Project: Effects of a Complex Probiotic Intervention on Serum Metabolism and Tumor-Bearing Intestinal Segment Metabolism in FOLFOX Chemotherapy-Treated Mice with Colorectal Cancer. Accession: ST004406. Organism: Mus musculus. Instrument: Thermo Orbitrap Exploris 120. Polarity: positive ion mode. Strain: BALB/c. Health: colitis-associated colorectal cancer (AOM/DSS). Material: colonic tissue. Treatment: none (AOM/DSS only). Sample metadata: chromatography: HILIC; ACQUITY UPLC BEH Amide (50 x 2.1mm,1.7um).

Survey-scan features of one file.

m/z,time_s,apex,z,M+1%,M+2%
74.096,59,1.2e7,-,-,-
130.159,62,1.0e7,-,-,-
232.129,62,6.9e6,1,9,-
136.062,64,2.1e7,1,6,-
102.128,65,4.3e6,-,-,-
713.066,68,1.9e7,1,7,79
711.069,68,1.6e7,1,8,-
717.060,68,8.3e6,-,-,-
709.072,68,8.2e6,1,8,-
102.128,68,4.5e6,-,-,-
137.045,71,4.9e8,-,-,-
175.001,72,1.4e7,1,6,-
529.338,72,9.8e6,1,33,6
114.066,73,5.7e7,1,4,-
250.104,73,1.8e7,1,10,-
159.027,73,1.4e7,1,6,-
295.066,73,5.4e6,1,11,-
273.084,74,6.6e7,1,10,1
137.045,74,8.7e8,1,5,-
138.043,74,1.2e7,1,5,-
268.103,75,1.5e8,1,10,1
404.142,75,7.5e6,1,16,-
239.106,79,2.5e7,1,8,4
182.103,80,1.3e7,1,9,2
175.001,80,1.6e7,1,5,7
279.170,80,9.6e6,1,15,-
258.144,82,4.2e6,1,12,-
74.096,83,1.4e7,-,-,-
454.389,86,7.5e6,1,30,-
448.341,88,2.4e7,1,30,-
452.373,88,5.1e6,1,30,-
450.358,89,4.1e6,1,32,-
428.373,90,4.2e7,1,28,4
426.357,91,6.4e7,1,28,-
245.186,92,1.7e7,1,13,1
133.072,93,2.0e7,1,3,-
155.054,93,1.2e7,1,3,-
414.357,93,4.7e6,1,27,4
265.154,93,4.6e6,1,12,-
424.342,94,2.4e7,1,26,-
74.096,94,1.6e7,1,5,-
141.999,94,8.5e6,1,2,10
102.128,94,7.7e6,1,7,-
263.142,94,4.8e6,1,12,4
400.341,96,2.1e8,1,25,4
398.326,96,1.8e7,1,24,-
813.683,96,1.8e7,1,47,14
136.062,96,5.8e6,-,-,-
811.668,97,2.0e7,1,52,-
112.050,97,6.5e6,1,5,-
386.326,98,6.7e6,1,25,4
74.096,100,1.6e7,-,-,-
372.310,100,3.2e7,1,23,3
78.175,100,1.3e7,-,-,-
757.621,100,5.4e6,1,43,-
759.636,100,4.1e6,1,46,-
731.605,102,3.6e7,1,45,11
729.590,102,2.1e7,1,47,-
741.530,102,9.4e6,1,45,16
379.295,102,8.8e6,1,23,-
725.556,103,1.3e7,1,41,-
717.589,103,4.4e6,1,45,9
703.573,104,6.1e8,1,44,11
701.558,104,4.8e7,1,43,-
78.287,104,1.2e7,-,-,-
570.354,104,4.1e6,1,39,-
146.117,104,4.9e7,1,7,-
689.558,104,1.5e7,1,44,11
508.375,104,7.6e6,1,31,4
568.339,105,2.8e7,1,30,-
155.174,105,1.4e7,1,7,-
506.360,105,6.4e7,1,28,-
675.543,105,1.8e7,1,40,9
279.079,105,1.7e7,1,14,5
344.279,105,5.4e6,1,21,-
165.051,105,5.1e6,-,-,-
494.360,105,5.0e6,1,28,-
88.112,105,4.5e6,1,6,-
544.339,106,9.5e7,1,32,-
492.344,106,8.3e6,1,30,-
608.464,106,7.3e6,1,35,9
231.170,107,1.8e7,1,12,-
504.344,107,1.1e7,1,29,-
490.329,107,4.1e6,1,32,-
488.312,107,4.1e6,1,31,-
480.344,107,3.7e8,1,27,5
466.329,107,5.3e7,1,25,4
606.449,107,1.2e7,1,39,-
526.292,107,8.4e6,1,31,-
904.588,107,6.8e6,1,49,19
502.326,107,4.9e6,1,19,-
592.433,107,4.6e6,1,35,-
502.269,107,4.3e6,1,32,-
604.433,107,4.2e6,1,38,-
464.313,108,2.4e8,1,25,-
580.433,108,1.7e7,1,33,7
112.050,108,7.7e6,1,5,-
486.295,108,7.2e6,1,28,-
927.618,108,5.8e6,1,48,-
520.339,109,1.1e8,1,29,-
578.417,109,3.1e7,1,33,-
502.292,109,1.5e7,1,25,-
478.329,109,1.3e7,1,26,-
249.126,109,1.0e7,1,10,5
901.603,109,7.9e6,1,41,21
600.401,109,6.2e6,1,28,-
462.297,109,2.3e7,1,27,-
576.402,109,9.5e6,1,33,-
574.386,109,5.7e6,1,32,-
552.402,110,2.1e7,1,31,5
452.313,110,1.7e7,1,22,5
572.370,110,1.0e7,1,36,-
592.469,110,5.8e6,1,42,23
836.543,110,4.8e6,1,50,24
987.676,110,4.2e6,1,51,-
438.297,111,2.9e8,1,24,4
550.386,111,9.5e7,1,29,-
538.386,111,2.6e7,1,28,7
961.660,111,1.3e7,1,53,17
875.587,111,1.0e7,1,36,-
460.279,111,9.0e6,1,26,-
476.253,111,5.8e6,1,28,-
812.542,111,5.0e6,1,48,30
548.370,111,4.7e7,1,33,-
536.370,111,1.1e7,1,31,-
719.569,111,1.1e7,1,44,-
424.282,111,7.6e6,1,21,-
436.282,111,7.4e6,1,20,-
631.122,111,4.4e6,-,-,-
959.643,111,4.1e6,1,65,-
524.369,112,1.5e9,1,29,5
546.353,112,4.1e7,1,28,-
1047.733,112,3.2e7,1,58,17
562.326,112,2.2e7,1,26,8
721.584,112,1.2e7,1,43,12
564.438,112,5.8e6,1,33,-
1045.717,113,2.1e7,1,57,-
1043.701,113,7.5e6,1,59,-
560.311,113,5.7e6,1,31,-
470.383,113,4.9e6,1,29,-
410.266,113,4.1e6,1,20,-
522.354,113,4.9e8,1,29,-
1019.702,113,3.3e7,1,54,17
1017.686,113,1.4e7,1,59,-
538.423,113,5.9e6,1,24,-
137.046,114,1.2e8,1,5,-
269.088,114,8.3e7,1,11,2
510.355,114,7.1e7,1,25,5
536.407,114,4.6e6,1,33,-
520.339,115,1.2e8,1,27,-
537.168,115,1.1e8,1,24,5
444.368,115,1.5e7,1,27,-
1015.671,115,5.9e6,1,68,-
534.390,115,4.8e6,1,31,-
496.338,115,2.9e9,1,27,5
991.671,115,1.2e8,1,49,15
510.389,115,3.5e7,1,26,5
442.352,115,3.3e7,1,30,-
518.321,115,3.3e7,1,34,-
534.295,115,3.0e7,1,25,9
977.653,115,1.8e7,1,52,14
750.404,115,1.1e7,1,43,12
975.638,115,1.1e7,1,58,-
1003.710,115,1.1e7,1,59,-
989.652,115,1.1e7,1,51,-
554.392,115,4.7e6,1,24,-
110.186,115,4.6e6,-,-,-
508.375,116,4.0e8,1,29,-
494.324,116,2.3e8,1,26,-
482.324,116,1.5e8,1,26,5
748.389,116,8.1e6,1,42,-
480.308,117,8.3e7,1,26,-
440.337,117,1.3e7,1,28,-
530.358,117,6.3e6,1,24,-
506.360,117,3.1e7,1,28,-
478.292,117,1.2e7,1,21,-
217.154,117,1.0e7,1,12,-
275.142,117,5.3e6,1,14,-
482.359,118,5.1e8,1,28,5
454.292,118,1.1e8,1,24,4
468.308,118,9.9e7,1,24,4
416.336,118,7.8e7,1,28,4
414.321,118,2.0e7,1,25,-
504.342,118,1.3e7,1,27,-
520.316,118,8.9e6,1,24,8
722.373,118,8.1e6,1,41,8
480.344,119,7.8e7,1,25,-
466.329,119,4.6e7,1,25,-
452.277,119,2.5e7,1,23,-
124.039,119,7.3e6,-,-,-
468.343,119,3.6e7,1,27,4
412.305,119,5.1e6,1,25,-
292.074,120,9.2e6,1,12,3
454.328,121,4.6e7,1,25,4
440.313,121,3.8e7,1,23,4
307.044,121,3.2e7,-,-,-
388.306,121,2.8e7,1,24,3
386.290,121,1.1e7,1,24,-
240.102,121,7.8e6,1,17,-
384.274,122,5.7e6,1,20,-
332.218,123,5.3e6,1,16,-
291.070,123,2.4e7,-,-,-
136.062,123,1.1e7,-,-,-
540.366,124,9.9e6,1,29,5
288.192,125,1.3e7,1,13,-
274.201,125,5.9e6,1,15,-
111.055,125,4.1e6,1,5,-
74.096,125,9.5e6,-,-,-
102.128,125,4.3e6,1,7,-
360.274,126,1.4e7,1,21,-
358.259,126,6.8e6,1,21,-
281.149,126,6.4e6,1,14,-
512.335,127,1.0e7,1,24,-
267.134,127,8.6e6,1,14,-
112.050,127,5.3e6,-,-,-
342.239,127,4.4e6,1,19,-
271.074,128,4.2e7,1,11,4
191.048,129,9.4e6,1,7,4
203.139,129,1.5e7,1,9,-
379.295,129,1.4e7,1,23,-
233.149,130,6.6e6,1,10,-
223.108,131,1.3e7,1,12,-
253.118,131,4.5e6,1,14,-
487.178,131,9.0e7,1,21,4
260.185,131,6.2e7,1,14,1
244.092,131,4.5e7,1,10,1
112.050,131,3.0e7,1,4,-
266.075,131,1.3e7,1,9,1
282.049,131,1.0e7,1,10,8
355.136,132,1.3e7,1,14,1
150.077,132,4.3e6,1,7,-
136.062,133,2.2e7,-,-,-
332.243,133,1.5e7,1,19,-
158.129,133,9.0e6,1,8,-
263.139,133,9.2e6,1,15,-
88.112,134,5.5e6,1,6,-
136.062,135,2.3e7,1,6,-
102.091,135,5.0e6,1,5,-
74.096,137,1.1e7,1,5,-
127.098,137,7.3e6,-,-,-
251.106,137,4.5e6,1,11,5
160.075,138,2.8e7,1,11,-
177.102,138,7.4e6,1,10,-
130.097,138,4.2e6,-,-,-
104.107,139,4.8e6,1,5,-
244.079,139,8.5e6,1,9,-
233.149,140,9.3e6,1,10,-
229.155,140,6.6e6,1,12,-
246.169,141,5.4e8,1,13,1
524.298,141,5.7e6,1,27,-
217.166,141,4.1e6,1,8,-
127.098,141,8.8e6,-,-,-
190.097,143,2.2e7,1,11,-
173.071,143,1.4e7,1,11,-
526.314,144,3.4e7,1,27,5
304.212,144,3.0e7,1,16,2
189.123,145,1.1e7,1,9,-
227.086,147,5.2e7,1,5,1
127.098,147,3.4e7,1,5,-
243.060,147,3.2e7,1,5,8
89.034,147,8.1e6,-,-,-
219.134,147,7.6e6,1,10,-
205.104,147,7.4e6,1,5,-
583.324,147,4.5e6,1,29,-
166.086,148,2.9e8,1,10,-
120.081,148,3.5e7,1,8,-
203.139,148,1.4e7,1,9,-
244.154,148,5.2e6,1,11,-
284.099,149,5.5e7,1,11,1
132.101,149,1.8e7,-,-,-
189.123,149,1.2e7,1,9,-
99.092,149,4.3e6,1,5,-
152.057,149,4.3e7,1,5,-
322.055,149,3.1e7,1,10,7
306.081,149,2.2e7,1,11,2
133.105,149,7.7e6,1,12,-
567.191,149,6.0e6,1,23,-
89.115,150,4.2e6,1,8,-
232.154,151,2.0e9,1,12,1
132.102,151,2.8e8,1,7,-
86.096,151,5.1e7,1,5,-
463.301,151,2.8e7,1,24,-
173.081,151,5.3e6,1,7,-
294.145,151,4.1e6,1,13,-
188.070,151,4.4e7,1,12,-
135.121,151,3.8e7,1,6,-
205.097,151,2.2e7,1,11,-
220.118,153,1.2e7,1,10,-
349.233,153,1.1e7,1,18,-
244.177,153,8.1e6,-,-,-
176.139,153,7.5e6,-,-,-
235.165,154,1.4e8,1,11,-
119.089,154,3.3e7,1,2,-
257.147,154,2.8e7,1,11,-
140.068,154,1.2e7,-,-,-
127.143,154,1.0e7,1,6,-
273.121,154,8.4e6,-,-,-
118.080,154,5.2e6,-,-,-
244.221,154,5.0e6,-,-,-
280.129,154,4.2e6,1,11,-
118.091,154,4.1e6,-,-,-
221.186,155,2.2e8,1,11,1
230.242,155,4.2e6,-,-,-
104.107,157,1.2e9,1,5,-
207.207,157,3.3e7,1,10,-
105.104,157,4.3e6,-,-,-
132.102,157,6.9e7,1,7,-
86.096,157,1.6e7,1,7,-
183.062,158,4.6e6,-,-,-
105.111,160,3.2e7,-,-,-
276.181,162,1.1e7,1,14,-
72.081,162,8.7e6,1,5,-
239.103,162,7.3e6,1,11,-
150.058,163,1.2e8,1,6,4
141.113,163,4.6e7,1,6,-
133.032,163,1.2e7,1,5,4
104.053,163,4.8e6,1,4,-
189.134,163,8.6e6,1,6,-
218.138,164,8.3e8,1,11,1
138.055,164,7.0e6,-,-,-
282.120,164,5.5e6,1,12,-
181.028,164,5.5e6,1,9,-
165.051,165,1.2e7,-,-,-
260.160,165,7.9e6,1,13,-
140.002,165,5.6e6,-,-,-
189.123,165,4.0e6,1,9,-
126.021,166,1.8e7,-,-,-
120.102,166,5.8e6,-,-,-
130.097,167,2.3e7,1,5,-
139.050,167,1.1e7,1,6,-
162.076,167,9.8e6,1,7,-
215.139,167,7.3e6,1,11,-
350.218,167,8.5e6,1,17,-
126.022,169,2.5e8,1,0,4
251.036,169,4.6e7,1,4,9
501.065,169,4.2e7,1,12,18
626.080,169,2.9e7,1,16,22
376.051,169,1.3e7,1,8,12
751.095,169,1.0e7,1,19,29
876.109,169,6.0e6,1,30,35
127.025,169,5.5e6,-,-,-
518.092,169,4.5e6,1,14,17
246.145,169,4.2e6,1,10,-
143.048,169,4.2e6,-,-,-
138.055,170,1.1e7,1,7,-
274.165,170,5.6e6,1,16,-
72.081,171,1.0e7,-,-,-
118.086,172,1.7e8,1,6,1
493.130,172,4.9e6,1,16,12
72.081,173,4.1e7,1,5,-
269.161,173,7.5e6,1,12,-
119.118,173,5.2e6,-,-,-
137.071,174,6.8e6,1,7,-
182.081,175,3.5e7,1,9,-
229.154,175,3.3e7,1,11,1
165.054,175,4.3e6,1,10,-
120.102,175,3.8e8,1,0,-
102.091,175,5.8e7,1,6,-
121.105,175,2.0e7,1,2,-
299.119,175,7.5e6,-,-,-
119.118,175,6.0e6,1,6,-
181.028,175,4.1e6,1,7,-
140.002,176,4.2e6,1,4,-
241.155,177,3.5e7,1,12,-
70.065,177,1.2e7,1,7,-
130.086,177,1.0e7,1,5,-
204.122,178,2.1e9,1,10,1
116.070,178,2.6e8,1,0,1
407.239,178,5.0e7,1,22,-
117.074,178,1.7e7,1,8,-
262.165,178,1.5e7,1,12,-
205.121,178,9.4e6,-,-,-
305.207,178,8.4e6,1,13,-
323.218,178,8.3e6,1,15,-
242.079,179,1.3e7,1,10,7
203.175,180,2.6e7,1,11,-
191.982,180,1.4e7,1,6,14
140.047,180,7.3e6,1,5,7
314.787,180,4.0e6,-,-,-
332.894,182,2.3e8,1,7,29
136.940,182,2.2e8,1,2,15
234.917,182,2.0e8,1,4,22
430.871,182,7.4e7,1,9,36
528.848,182,7.1e7,1,10,40
626.825,182,4.4e7,1,14,41
724.802,182,1.8e7,1,17,51
470.806,182,1.4e7,1,9,41
666.760,182,1.4e7,1,16,45
764.737,182,1.1e7,1,28,-
822.779,182,8.5e6,1,18,63
336.890,182,7.0e6,1,6,5
568.783,182,6.7e6,1,11,40
862.714,182,6.3e6,1,38,90
486.837,182,5.7e6,1,10,51
532.845,182,4.8e6,1,12,-
434.867,182,4.2e6,1,9,-
372.829,183,1.9e7,1,5,38
290.883,183,1.8e7,1,5,29
628.800,183,5.4e6,1,16,44
176.875,184,1.4e8,1,1,22
